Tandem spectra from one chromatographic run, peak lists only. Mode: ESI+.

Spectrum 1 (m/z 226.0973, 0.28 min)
<mz>54.972 72.971 83.060 209.159</mz>
<intensity>100.00 19.17 48.19 4.45</intensity>

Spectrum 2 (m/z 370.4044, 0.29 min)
<mz>71.103 72.969 90.918 149.008 150.002 167.021 168.035 225.132 281.000 282.076 298.122 299.036 300.055 328.105</mz>
<intensity>9.76 7.31 13.62 83.45 49.02 78.08 46.90 7.42 12.18 26.68 15.23 45.21 100.00 31.35</intensity>

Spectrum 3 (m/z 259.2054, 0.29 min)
<mz>54.957 86.109 99.056 100.969 111.083 128.976 158.969 167.026 175.018 183.192 185.071 203.006 212.991 214.880</mz>
<intensity>25.27 22.84 34.81 34.77 57.08 45.21 100.00 25.68 27.59 25.46 33.98 23.63 32.25 91.11</intensity>

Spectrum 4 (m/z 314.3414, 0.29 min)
<mz>54.914 56.966 79.058 81.045 91.038 92.088 99.032 148.994 149.990 153.078 225.059</mz>
<intensity>82.37 4.06 4.50 42.48 85.45 51.86 11.10 39.11 25.90 4.60 100.00</intensity>

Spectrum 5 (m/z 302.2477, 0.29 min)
<mz>54.948 98.971 102.079 141.024 162.967 213.132</mz>
<intensity>10.17 100.00 7.64 8.06 4.98 13.21</intensity>

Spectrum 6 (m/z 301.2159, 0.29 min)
<mz>56.936 68.923 99.055 113.005 126.030 201.096 211.104 215.010 215.955 218.763 227.226 242.083 255.151 283.077</mz>
<intensity>41.95 34.38 23.32 37.39 32.48 30.62 28.62 32.46 33.81 25.16 23.67 100.00 47.27 71.08</intensity>

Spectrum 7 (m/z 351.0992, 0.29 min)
<mz>82.984 97.031 99.096 100.931 122.979 148.907 151.085 168.914 174.985 209.200 223.156 228.227 231.017 233.108</mz>
<intensity>17.04 8.58 10.78 100.00 8.01 6.35 6.20 6.71 8.73 6.24 6.07 23.96 19.97 13.78</intensity>

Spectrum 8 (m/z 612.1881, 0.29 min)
<mz>151.109 203.038 225.249 241.018 285.960 286.901 299.345 300.804 301.126 354.920 357.169 358.100 359.062 596.316</mz>
<intensity>58.50 37.48 48.12 34.01 33.67 49.27 39.60 51.76 54.15 58.54 82.57 58.35 100.00 34.33</intensity>

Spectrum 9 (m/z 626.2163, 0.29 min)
<mz>166.955 221.064 223.053 224.989 226.919 239.028 239.943 241.100 295.146 295.973 297.055 299.090 301.019 371.166</mz>
<intensity>23.19 74.46 33.35 66.55 54.64 100.00 33.20 59.96 48.61 20.64 43.80 26.71 25.54 33.91</intensity>

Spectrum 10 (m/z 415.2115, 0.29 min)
<mz>56.989 71.077 72.908 85.061 111.076 119.147 120.004 129.053 146.892 255.149 345.075 345.897 346.246 400.019</mz>
<intensity>34.28 64.40 90.14 65.38 63.13 97.66 89.55 55.81 48.44 42.48 57.47 100.00 42.53 35.55</intensity>

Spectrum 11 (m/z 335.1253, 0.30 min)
<mz>56.960 85.122 95.042 119.936 120.989 123.057 134.913 146.966 148.925 180.982 243.196 275.249 307.006 317.192</mz>
<intensity>12.53 30.33 10.33 10.60 33.67 8.94 8.20 8.39 100.00 8.23 13.42 12.36 10.41 16.84</intensity>

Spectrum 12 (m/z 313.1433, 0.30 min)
<mz>56.938 71.006 81.013 82.037 90.967 92.022 93.080 121.094 139.079 149.044 185.097 203.064 224.986 226.073</mz>
<intensity>33.30 27.73 50.29 28.74 83.59 53.27 20.76 40.38 100.00 68.31 20.52 62.65 31.86 90.58</intensity>

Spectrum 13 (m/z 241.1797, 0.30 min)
<mz>54.952 68.945 70.988 84.994 91.002 95.075 97.045 104.941 109.095 120.942 162.919 185.135 197.110 223.264</mz>
<intensity>82.96 100.00 59.44 46.39 30.95 51.65 54.53 40.44 47.64 44.43 35.46 36.33 32.29 64.16</intensity>

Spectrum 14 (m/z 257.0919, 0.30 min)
<mz>54.935 56.999 69.005 71.105 83.091 88.950 94.983 97.135 108.053 123.052 136.089 142.153 215.231 239.142</mz>
<intensity>18.65 100.00 27.66 42.33 13.61 13.94 31.47 15.92 60.69 21.03 55.22 32.93 22.22 17.37</intensity>

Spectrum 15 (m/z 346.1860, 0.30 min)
<mz>66.958 87.083 94.858 99.136 108.027 170.950 172.994 177.013 199.117 212.824 217.238 248.004 293.132 311.251</mz>
<intensity>23.93 39.03 33.16 100.00 66.06 26.16 20.69 53.85 29.28 24.29 18.00 17.68 49.28 20.84</intensity>

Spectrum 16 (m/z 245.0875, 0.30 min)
<mz>54.909 55.970 81.085 83.093 84.071 85.972 98.992 144.990 147.067 160.940 162.954 204.145 217.075 221.935</mz>
<intensity>30.26 26.96 22.57 43.53 35.04 22.11 56.18 82.12 26.42 82.92 100.00 40.68 58.65 70.09</intensity>

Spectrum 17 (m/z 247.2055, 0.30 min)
<mz>56.927 68.973 95.034 119.006 131.028 133.109 135.115 145.005 149.057 172.928 177.030 223.914 224.228 229.110</mz>
<intensity>100.00 57.22 58.46 56.84 43.99 80.31 75.77 54.19 65.33 41.98 93.75 66.57 55.22 60.73</intensity>

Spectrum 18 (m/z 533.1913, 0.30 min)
<mz>149.086 149.974 166.857 221.080 221.971 225.016 226.102 238.957 239.266 239.861 240.184 295.039 298.992 300.052</mz>
<intensity>67.09 24.40 38.82 100.00 55.86 99.22 58.98 33.23 60.06 58.59 55.47 49.63 31.62 35.42</intensity>

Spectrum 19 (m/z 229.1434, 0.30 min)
<mz>56.925 69.059 81.062 100.103 101.044 106.928 108.143 109.047 128.895 148.084 152.004 183.931 202.074 212.079</mz>
<intensity>33.76 27.27 21.37 100.00 47.29 29.15 59.03 51.27 30.98 43.75 21.18 43.95 32.86 32.20</intensity>

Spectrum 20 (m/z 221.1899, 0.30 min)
<mz>56.931 72.985 74.993 91.003 95.047 105.025 137.102 161.061 179.126</mz>
<intensity>4.34 94.24 4.82 100.00 15.27 5.72 4.03 5.80 5.01</intensity>

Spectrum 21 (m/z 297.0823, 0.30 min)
<mz>54.952 56.956 69.064 70.088 71.001 72.912 87.933 99.059 225.902 226.240 227.026 227.949 229.875 284.239</mz>
<intensity>30.20 22.53 19.18 20.64 21.47 28.59 31.84 31.79 25.95 28.44 35.18 100.00 19.53 14.58</intensity>

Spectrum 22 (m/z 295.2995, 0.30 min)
<mz>56.927 72.993 91.093 225.048 227.040</mz>
<intensity>6.46 26.71 25.17 100.00 15.42</intensity>

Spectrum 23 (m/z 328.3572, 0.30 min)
<mz>56.946 71.033 73.049 82.969 85.078 90.972 94.990 98.934 111.123 175.161 221.027 223.111 224.938 239.075</mz>
<intensity>11.89 8.48 8.68 6.79 9.93 8.67 6.76 16.04 8.86 4.57 75.93 5.37 21.74 100.00</intensity>

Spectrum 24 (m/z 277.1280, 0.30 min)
<mz>56.944 108.976 119.106 133.008 156.945 158.920 161.210 171.083 179.076 183.074 220.987 231.095 235.204 258.970</mz>
<intensity>25.51 7.37 7.78 10.35 31.45 25.66 9.17 10.36 8.29 7.81 13.57 7.56 100.00 11.16</intensity>

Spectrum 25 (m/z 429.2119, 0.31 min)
<mz>73.035 90.964 98.966 139.127 148.978 166.992 186.043 203.168 204.126 205.108 208.904 324.971 340.923 359.003</mz>
<intensity>14.21 25.27 52.59 9.23 17.87 15.32 9.05 33.72 21.88 12.03 22.94 10.19 9.30 100.00</intensity>

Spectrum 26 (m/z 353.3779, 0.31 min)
<mz>56.976 68.946 70.955 83.017 98.943 100.010 108.955 139.058 156.960 233.156 265.096 283.167 293.034 335.285</mz>
<intensity>100.00 41.82 23.60 29.89 62.78 29.44 14.27 15.84 16.30 20.01 13.44 20.55 23.53 14.49</intensity>

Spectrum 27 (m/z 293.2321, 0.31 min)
<mz>57.009 58.968 83.104 95.064 101.059 122.959 148.998 165.133 205.050</mz>
<intensity>12.23 11.23 5.57 5.32 100.00 9.10 10.97 6.69 5.03</intensity>

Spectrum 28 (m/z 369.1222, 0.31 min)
<mz>71.047 72.984 73.993 91.001 92.060 101.051 111.003 112.054 129.046 130.052 147.009 285.042 285.953 356.013</mz>
<intensity>18.43 59.52 18.80 59.72 22.96 29.15 45.83 24.69 74.76 22.42 35.18 44.51 100.00 40.65</intensity>

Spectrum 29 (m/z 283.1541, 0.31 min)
<mz>54.933 88.055 142.016</mz>
<intensity>10.57 37.01 100.00</intensity>

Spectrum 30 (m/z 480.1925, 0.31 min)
<mz>222.069 223.061 224.124 225.161 227.061 228.133 228.941 240.764 241.130 297.119 298.939 301.005 372.124 373.122</mz>
<intensity>26.61 45.68 22.42 22.95 100.00 37.74 38.65 41.28 26.42 31.71 63.43 58.25 45.70 90.14</intensity>

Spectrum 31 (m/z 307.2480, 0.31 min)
<mz>59.006 97.073 99.040 100.140 121.099 135.047 145.156 149.173 165.881 190.948 213.073 245.205 247.020 289.233</mz>
<intensity>13.93 9.31 15.26 9.47 100.00 9.47 11.21 18.55 7.62 8.71 52.84 8.17 11.89 19.84</intensity>

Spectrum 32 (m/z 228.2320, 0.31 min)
<mz>55.015 68.959 73.010 83.070 87.998 95.031 100.096 105.027 107.986 114.008 115.057 150.977</mz>
<intensity>16.39 26.12 4.99 6.74 9.18 5.91 100.00 4.44 28.71 15.19 12.87 7.75</intensity>

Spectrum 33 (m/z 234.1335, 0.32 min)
<mz>54.932 70.987 83.063 89.089 93.062 99.080 100.964 111.054 146.812 155.036 173.072 199.019 217.096 234.135</mz>
<intensity>17.10 8.94 27.88 11.60 10.29 11.85 10.33 66.65 7.49 81.93 100.00 16.91 93.21 58.64</intensity>

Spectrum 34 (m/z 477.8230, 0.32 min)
<mz>148.981 166.861 168.934 221.920 228.131 240.008 298.152 301.030 302.081 330.887 358.186 370.404 371.046 372.033</mz>
<intensity>30.66 23.97 21.56 41.16 25.66 29.22 68.80 35.06 54.54 25.37 17.94 23.17 16.47 100.00</intensity>

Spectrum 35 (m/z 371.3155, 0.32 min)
<mz>72.965 74.933 90.956 101.027 111.011 129.059 270.944 284.992 286.097 286.978 301.131 354.916 355.279 357.116</mz>
<intensity>68.41 25.22 68.65 24.18 28.74 35.89 26.95 62.74 16.86 100.00 24.51 20.50 21.51 48.95</intensity>

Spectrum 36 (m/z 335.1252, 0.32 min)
<mz>84.978 88.006 109.123 134.986 148.924 149.985 151.119 173.136 187.920 205.022 216.141 229.963 266.859 283.007</mz>
<intensity>58.45 45.12 100.00 54.83 79.79 99.22 74.61 69.92 47.61 52.10 51.86 55.71 71.83 55.18</intensity>

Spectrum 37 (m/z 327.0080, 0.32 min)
<mz>58.922 71.017 72.997 91.075 99.026 174.824 175.931 221.054 224.841 225.157 229.087 230.075 233.985 239.055</mz>
<intensity>5.56 4.59 12.68 9.08 35.18 4.29 4.48 63.77 22.31 12.13 6.88 4.49 4.85 100.00</intensity>

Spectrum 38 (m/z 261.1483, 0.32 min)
<mz>54.893 56.985 81.078 95.072 107.011 109.062 114.128 135.080 148.968 159.918 172.930 215.054 219.151 243.173</mz>
<intensity>38.75 43.39 34.72 49.94 37.17 44.45 40.54 42.36 100.00 83.63 48.61 38.11 47.06 64.52</intensity>

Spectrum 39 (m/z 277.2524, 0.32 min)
<mz>56.953 82.951 121.001 131.024 137.116 157.017 159.079 164.995 174.978 177.040 179.090 183.135 221.051 235.177</mz>
<intensity>26.95 7.92 10.41 10.55 11.05 28.22 37.65 12.08 10.54 15.76 16.06 10.13 14.07 100.00</intensity>

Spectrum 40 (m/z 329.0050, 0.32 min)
<mz>67.086 91.040 95.091 99.910 127.112 148.997 155.177 223.028 225.144 227.019 241.025 261.874 295.215</mz>
<intensity>4.20 100.00 8.03 5.51 9.83 66.26 6.10 28.54 11.52 12.87 21.64 4.05 4.97</intensity>

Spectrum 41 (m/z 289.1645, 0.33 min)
<mz>95.066 98.952 111.064 121.086 135.051 147.044 149.126 161.154 163.042 191.121 207.141 229.167 243.068 271.181</mz>
<intensity>14.42 100.00 16.49 19.80 18.10 16.05 21.14 19.21 16.96 19.79 17.86 27.05 17.29 46.04</intensity>

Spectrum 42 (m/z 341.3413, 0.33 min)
<mz>54.895 72.941 91.099 99.017 325.087</mz>
<intensity>11.96 17.11 17.18 100.00 4.76</intensity>

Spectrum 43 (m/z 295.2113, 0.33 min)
<mz>56.940 73.025 91.113 225.065 227.023</mz>
<intensity>4.95 21.26 22.63 100.00 12.36</intensity>

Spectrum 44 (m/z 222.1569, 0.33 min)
<mz>57.039 73.092 74.025 86.965 90.995 91.968 95.033 95.912 138.018 176.152 180.224 202.111 204.102 208.053</mz>
<intensity>4.89 77.46 52.05 9.84 100.00 50.92 7.07 4.99 5.80 6.49 5.84 6.09 78.99 6.54</intensity>

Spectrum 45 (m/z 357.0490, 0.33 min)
<mz>56.961 73.022 75.062 91.056 92.000 99.078 115.003 187.174 245.128 284.787 285.102 286.123 286.939 325.069</mz>
<intensity>9.75 57.52 22.33 100.00 13.74 28.26 8.88 8.82 11.77 12.17 12.81 12.76 73.57 8.98</intensity>

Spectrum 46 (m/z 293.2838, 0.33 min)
<mz>57.052 58.955 71.050 80.991 95.040 101.097 109.088 111.126 123.037 135.060 148.893 159.116 237.023 257.203</mz>
<intensity>10.34 16.61 5.07 4.81 7.12 100.00 5.78 4.04 8.19 6.22 14.65 4.41 4.24 5.73</intensity>

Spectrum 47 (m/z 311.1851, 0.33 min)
<mz>57.020 73.029 91.105 221.092 225.016 227.095 239.055</mz>
<intensity>7.22 19.27 17.26 80.76 43.43 4.34 100.00</intensity>

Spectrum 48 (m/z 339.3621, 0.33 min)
<mz>56.919 57.972 58.920 71.042 72.989 84.988 131.132 133.026 148.974 183.112 221.199 248.048 277.094 321.863</mz>
<intensity>100.00 56.20 61.77 49.07 32.47 39.94 26.61 27.66 37.13 57.81 31.18 26.15 39.87 37.40</intensity>

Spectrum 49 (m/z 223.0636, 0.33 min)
<mz>69.028 73.087 74.038 91.019 100.083 132.894 142.135 149.016 149.910 156.952 167.921 178.109 196.068 210.089</mz>
<intensity>10.28 30.71 14.92 13.76 21.20 9.52 9.92 47.78 100.00 9.78 16.55 17.64 16.30 7.86</intensity>

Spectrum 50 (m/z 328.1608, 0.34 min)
<mz>56.960 72.988 90.964 99.005 111.050 152.963 154.090 220.957 224.955 230.111 232.956 233.825 238.290 239.124</mz>
<intensity>8.28 6.72 6.40 18.27 6.36 4.12 5.26 79.15 37.18 4.63 7.24 5.52 8.31 100.00</intensity>

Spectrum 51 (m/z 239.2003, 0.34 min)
<mz>56.986 68.989 72.914 89.041 91.023 105.103 111.034 119.097 123.070 133.078 148.947 163.062 183.103 221.083</mz>
<intensity>28.50 13.25 35.54 42.00 71.07 47.93 14.50 13.56 19.17 9.91 10.33 18.54 16.24 100.00</intensity>

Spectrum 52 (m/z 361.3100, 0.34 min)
<mz>56.944 69.059 99.033 115.896 123.059 128.970 133.082 141.972 164.110 185.126 243.261 315.258 325.135 343.359</mz>
<intensity>19.54 19.19 54.88 19.52 34.62 100.00 21.74 18.42 37.43 64.70 23.90 29.27 25.39 31.57</intensity>

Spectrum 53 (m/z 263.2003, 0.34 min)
<mz>56.961 80.977 95.125 123.110 133.058 135.031 161.826 175.068 179.041 202.976 205.147 217.173 218.968 245.122</mz>
<intensity>64.03 68.52 79.04 44.91 45.51 98.19 78.90 44.34 61.55 42.53 41.36 100.00 77.96 76.49</intensity>

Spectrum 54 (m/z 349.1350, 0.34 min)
<mz>54.975 56.964 119.116 120.883 147.017 148.975 189.158 208.940 228.973 241.055 246.919 248.881 270.912 331.237</mz>
<intensity>4.95 17.42 7.67 5.29 100.00 27.05 5.88 4.97 22.39 4.84 4.59 4.51 5.92 12.27</intensity>

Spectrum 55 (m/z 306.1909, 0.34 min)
<mz>54.937 72.980 99.009 109.051 113.106 121.049 123.082 125.067 163.876 270.920 288.074</mz>
<intensity>8.46 15.11 100.00 4.47 8.35 5.08 5.77 7.21 4.55 4.13 9.01</intensity>

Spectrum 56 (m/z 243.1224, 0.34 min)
<mz>54.925 56.926 68.932 80.998 112.962 121.028 126.963 179.101 187.138 199.072 201.118 202.100 215.190 225.143</mz>
<intensity>97.85 32.33 33.09 39.40 100.00 19.65 29.84 21.00 26.65 23.43 33.47 18.22 29.88 39.50</intensity>

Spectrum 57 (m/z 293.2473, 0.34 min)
<mz>56.945 58.950 69.017 81.100 85.051 95.043 101.032 109.145 122.999 149.015 209.112 215.235 233.072 275.179</mz>
<intensity>8.43 15.49 5.84 7.37 5.46 8.04 100.00 8.39 14.29 20.76 8.72 5.69 5.46 11.34</intensity>

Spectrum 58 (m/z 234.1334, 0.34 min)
<mz>57.015 95.036 101.129 123.016 175.173 179.080 217.137 219.089</mz>
<intensity>100.00 4.42 4.84 6.82 4.55 92.77 4.20 5.01</intensity>

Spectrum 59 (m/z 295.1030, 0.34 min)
<mz>54.899 69.095 72.934 81.000 82.110 85.079 91.071 99.003 216.210 226.026 227.007 228.088 281.181 283.861</mz>
<intensity>47.31 28.00 22.96 17.04 16.64 15.33 38.99 74.37 17.38 33.45 51.27 100.00 17.04 31.40</intensity>

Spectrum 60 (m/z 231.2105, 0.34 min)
<mz>56.926 68.976 81.042 83.054 92.960 95.052 105.001 107.032 149.018 157.011 175.115 189.047 203.006 213.057</mz>
<intensity>34.94 60.96 40.72 34.65 35.13 49.82 36.12 38.14 50.23 40.65 90.29 100.00 41.94 85.13</intensity>

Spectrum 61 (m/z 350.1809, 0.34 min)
<mz>56.954 98.959 108.988 133.136 143.095 147.010 148.141 171.078 202.130 204.038 228.820 229.934 277.299 332.241</mz>
<intensity>37.36 100.00 29.77 34.03 45.14 65.77 41.01 57.61 41.33 29.91 32.21 38.09 34.66 35.81</intensity>

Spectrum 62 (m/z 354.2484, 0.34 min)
<mz>56.988 83.054 86.991 99.046 99.980 103.022 117.046 122.014 225.171 276.828 318.136 318.889 335.970 336.342</mz>
<intensity>16.21 9.13 100.00 13.61 13.21 36.28 8.22 9.42 11.26 8.70 8.67 15.47 12.90 9.84</intensity>

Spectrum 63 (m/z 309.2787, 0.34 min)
<mz>56.989 59.010 117.082 122.991 151.029</mz>
<intensity>13.38 100.00 6.77 9.22 4.72</intensity>

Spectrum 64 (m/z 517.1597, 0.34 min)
<mz>73.056 166.949 221.081 224.968 226.896 239.023 282.989 285.103 295.241 340.957 352.050 355.162 398.206 449.410</mz>
<intensity>20.63 10.16 71.04 57.96 10.71 100.00 12.43 9.64 19.71 9.44 9.34 17.76 10.41 13.59</intensity>

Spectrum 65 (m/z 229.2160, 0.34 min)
<mz>55.011 57.027 69.075 83.097 88.073 100.054 104.987 108.010 114.116 115.125 142.120 150.998</mz>
<intensity>8.76 4.75 24.38 5.23 7.89 100.00 5.46 38.23 14.64 12.83 4.28 5.63</intensity>

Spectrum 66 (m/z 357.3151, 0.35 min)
<mz>56.951 73.075 86.030 87.054 90.968 92.061 93.055 95.052 115.013 213.242 283.327 285.891 286.941 313.150</mz>
<intensity>12.77 49.02 12.21 11.90 100.00 19.96 43.04 18.02 16.63 19.34 37.50 20.18 85.45 12.43</intensity>

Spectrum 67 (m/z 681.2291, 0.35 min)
<mz>73.050 87.978 148.889 221.002 225.008 229.182 239.164 295.257 298.787 410.263 540.899 548.610 565.048 592.550</mz>
<intensity>25.24 20.89 56.93 100.00 89.55 28.66 79.79 43.80 63.87 18.49 46.85 19.91 31.27 19.08</intensity>

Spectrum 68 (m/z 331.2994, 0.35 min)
<mz>54.939 81.069 90.956 99.092 100.951 108.050 117.108 149.066 159.083 177.162 215.206 228.804 270.952 313.068</mz>
<intensity>8.45 6.54 10.57 100.00 8.34 29.30 9.65 10.50 7.15 8.46 5.85 8.36 5.67 8.61</intensity>

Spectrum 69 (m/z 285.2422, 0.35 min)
<mz>56.965 71.081 82.995 85.025 88.038 88.996 95.084 99.026 142.021 143.044 144.068 159.990 216.070 269.006</mz>
<intensity>92.35 56.94 49.33 63.88 49.59 37.40 34.50 100.00 67.56 87.60 86.04 73.16 45.06 54.27</intensity>

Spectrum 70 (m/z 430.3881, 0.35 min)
<mz>70.883 73.024 84.991 91.088 99.030 128.925 167.129 190.997 202.950 204.226 205.201 341.998 358.927 359.905</mz>
<intensity>14.71 23.27 16.03 33.13 47.51 16.50 26.07 17.80 20.21 54.15 37.21 42.43 33.18 100.00</intensity>

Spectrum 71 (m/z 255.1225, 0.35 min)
<mz>54.971 57.021 69.019 71.020 83.008 85.087 95.055 97.081 98.954 109.032 111.059 114.138 142.108 237.149</mz>
<intensity>41.15 100.00 75.32 34.19 56.11 32.14 40.36 62.42 26.15 26.67 24.92 30.60 35.22 28.23</intensity>

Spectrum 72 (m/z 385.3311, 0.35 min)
<mz>72.985 91.041 99.068 148.963 166.972 221.084 225.100 227.067 239.064 295.134 298.877 299.265 312.953</mz>
<intensity>17.75 16.78 21.22 16.55 17.25 31.01 100.00 15.11 42.38 13.35 13.77 10.92 4.43</intensity>

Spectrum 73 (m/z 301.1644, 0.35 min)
<mz>54.949 56.945 96.985 99.002 113.050 133.099 173.077 213.109 214.993 215.965 241.982 255.012 283.122 285.001</mz>
<intensity>33.00 23.49 26.75 38.28 23.55 24.03 29.58 30.85 41.03 27.82 100.00 66.42 48.81 26.01</intensity>

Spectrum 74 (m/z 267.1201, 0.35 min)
<mz>54.952 56.917 71.004 80.984 85.023 95.127 97.074 98.989 108.995 123.066 135.085 147.168 151.042 249.090</mz>
<intensity>32.98 71.26 20.43 35.39 58.13 65.08 17.69 43.76 34.76 27.11 26.23 24.58 20.29 100.00</intensity>

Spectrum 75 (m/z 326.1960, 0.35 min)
<mz>56.977 58.945 71.089 85.037 88.068 88.996 117.094 121.126 162.798 177.067 180.855 183.188 210.035 284.004</mz>
<intensity>28.88 100.00 18.37 22.60 21.78 16.44 22.47 26.37 9.08 7.32 7.56 68.46 13.28 9.58</intensity>

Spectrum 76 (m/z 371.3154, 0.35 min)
<mz>72.933 90.954 92.967 110.995 112.104 128.958 130.005 149.032 271.094 285.130 286.940 303.033 355.156 357.098</mz>
<intensity>67.92 39.45 19.96 14.75 20.70 21.24 17.46 14.33 14.29 37.13 100.00 15.01 26.12 34.86</intensity>

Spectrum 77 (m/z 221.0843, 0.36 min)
<mz>72.904 75.060 91.014 92.994 121.011 148.996 176.964 205.077 208.987</mz>
<intensity>15.26 6.09 16.67 8.56 4.59 100.00 5.45 4.47 8.21</intensity>

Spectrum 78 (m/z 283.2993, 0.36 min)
<mz>54.942 88.090 142.050</mz>
<intensity>10.10 36.30 100.00</intensity>

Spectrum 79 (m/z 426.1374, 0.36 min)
<mz>98.998 100.990 210.092 211.039 228.158 228.955 230.931 246.904 270.988 288.993 331.805 348.868 349.254 409.135</mz>
<intensity>5.85 24.06 8.30 4.27 4.87 100.00 15.91 7.27 51.27 6.35 4.12 10.15 4.92 4.16</intensity>

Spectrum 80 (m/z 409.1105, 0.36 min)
<mz>229.034 270.822 271.146 289.110</mz>
<intensity>100.00 40.75 53.03 4.69</intensity>

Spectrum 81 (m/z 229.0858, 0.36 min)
<mz>54.939 69.030 83.015 88.108 95.104 100.071 108.073 114.067 115.050 150.980</mz>
<intensity>10.85 20.01 4.82 4.53 5.53 100.00 26.49 12.30 11.83 4.74</intensity>

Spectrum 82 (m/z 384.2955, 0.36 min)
<mz>56.937 59.037 83.110 97.018 99.921 111.099 117.090 174.972 194.894 198.841 202.026 226.079 328.768 337.974</mz>
<intensity>34.38 100.00 15.78 12.00 8.39 8.92 25.39 10.28 9.99 9.06 10.38 8.67 9.00 12.76</intensity>

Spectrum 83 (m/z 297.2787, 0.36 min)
<mz>54.912 56.991 69.095 71.074 73.090 80.974 91.041 93.068 121.094 225.114 226.958 228.924 281.177 283.075</mz>
<intensity>38.75 30.88 17.94 12.79 24.30 19.06 23.65 10.94 10.93 39.48 100.00 14.29 13.09 16.53</intensity>

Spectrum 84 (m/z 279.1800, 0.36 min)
<mz>56.899 67.045 69.059 73.019 81.075 95.007 97.058 109.146 148.966 149.919 150.928 265.097 266.764 267.127</mz>
<intensity>81.25 27.34 27.83 56.69 26.37 25.76 30.10 24.76 23.02 33.11 50.20 70.21 29.00 100.00</intensity>

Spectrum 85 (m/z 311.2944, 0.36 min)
<mz>57.008 58.980 69.027 72.989 91.065 97.077 100.968 221.082 225.101 227.014 239.056 311.291</mz>
<intensity>9.47 4.17 7.98 16.77 23.16 4.17 4.33 76.66 44.51 4.61 100.00 11.33</intensity>

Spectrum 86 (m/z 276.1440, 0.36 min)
<mz>83.114 98.923 110.022 123.067 137.139 148.940 160.918 176.904 194.901 202.079 204.206 221.975 230.865 241.049</mz>
<intensity>6.35 100.00 5.63 5.50 7.37 7.15 7.32 6.09 6.20 7.80 29.25 17.35 5.30 5.45</intensity>

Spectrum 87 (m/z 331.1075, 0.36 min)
<mz>54.980 72.946 99.021 101.082 116.967 175.058 228.827 229.200 259.051 271.070</mz>
<intensity>7.47 6.95 100.00 7.05 6.06 4.40 8.41 6.42 4.87 14.72</intensity>

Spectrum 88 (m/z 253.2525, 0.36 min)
<mz>56.964 69.038 80.978 83.020 85.001 95.063 97.025 98.997 122.996 141.042 151.103 179.127 197.086 228.873</mz>
<intensity>61.96 23.78 20.72 19.03 16.75 31.01 23.18 56.98 27.71 64.16 16.85 40.26 100.00 21.07</intensity>

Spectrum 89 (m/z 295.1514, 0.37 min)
<mz>56.958 72.999 91.004 225.018 227.053</mz>
<intensity>5.13 22.11 21.95 100.00 17.05</intensity>

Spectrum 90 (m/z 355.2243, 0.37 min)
<mz>72.988 91.066 268.913 285.057 302.987</mz>
<intensity>30.54 100.00 11.60 67.63 28.59</intensity>

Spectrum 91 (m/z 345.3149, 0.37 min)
<mz>56.946 97.034 109.060 122.962 135.172 173.162 203.989 221.125 221.940 229.031 233.119 254.967 327.202 327.899</mz>
<intensity>7.13 9.43 8.03 6.86 12.88 13.23 32.01 6.83 100.00 9.80 12.37 10.53 14.08 7.53</intensity>

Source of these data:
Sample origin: Homo sapiens
Acquired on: Orbitrap Eclipse
Preparation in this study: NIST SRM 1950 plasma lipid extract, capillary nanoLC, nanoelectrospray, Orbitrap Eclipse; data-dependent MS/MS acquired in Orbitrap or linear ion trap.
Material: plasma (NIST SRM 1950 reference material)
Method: MS/MS in quadrupole linear ion trap
Study: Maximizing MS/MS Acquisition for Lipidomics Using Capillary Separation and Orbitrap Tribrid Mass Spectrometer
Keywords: lipidomics, nanoLC, tribrid instrument
